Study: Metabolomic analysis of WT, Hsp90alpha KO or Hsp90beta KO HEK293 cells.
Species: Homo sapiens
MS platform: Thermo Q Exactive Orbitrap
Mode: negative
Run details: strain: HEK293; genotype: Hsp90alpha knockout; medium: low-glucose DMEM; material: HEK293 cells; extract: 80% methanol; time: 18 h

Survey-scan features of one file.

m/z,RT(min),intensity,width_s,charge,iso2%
103.040,7.83,7.4e5,8,-,-
90.028,7.85,8.2e6,14,1,10
171.027,7.85,1.1e6,27,-,-
88.004,7.85,6.8e5,116,1,-
89.024,7.87,2.3e8,11,1,2
87.009,7.89,1.1e6,15,-,-
91.029,7.93,1.5e6,20,-,-
117.075,7.93,9.2e5,5,-,-
146.046,7.95,1.9e6,12,1,3
149.056,7.95,7.1e5,12,-,-
101.024,8.00,7.1e5,58,-,-
92.034,8.02,5.4e7,11,-,-
116.072,8.06,5.2e7,14,1,-
129.056,8.06,1.1e6,165,-,-
198.075,8.08,5.5e5,12,1,-
196.059,8.12,6.8e5,11,1,-
114.056,8.14,3.5e7,13,1,4
129.039,8.14,1.7e6,5,-,-
217.083,8.14,5.7e5,17,1,-
121.029,8.16,6.8e5,44,1,-
112.986,8.18,1.5e6,26,-,-
210.038,8.18,1.5e6,27,1,3
151.061,8.20,1.4e6,17,1,5
185.994,8.20,5.1e5,26,-,-
128.030,8.20,4.8e5,5,-,-
138.020,8.22,3.7e6,16,-,-
117.075,8.22,1.3e6,10,-,-
213.013,8.22,7.6e5,18,1,-
128.035,8.24,1.2e8,6,1,-
101.024,8.24,7.6e5,16,-,-
121.030,8.24,6.4e5,6,-,-
355.046,8.24,4.7e5,17,1,-
279.060,8.28,5.8e6,15,1,2
257.078,8.28,2.4e6,11,1,-
430.084,8.28,1.1e6,11,1,4
128.030,8.28,9.6e5,12,-,-
424.067,8.28,9.0e5,11,1,-
128.031,8.28,7.8e5,6,-,-
112.986,8.30,1.4e6,4,-,-
128.040,8.30,8.5e5,15,-,-
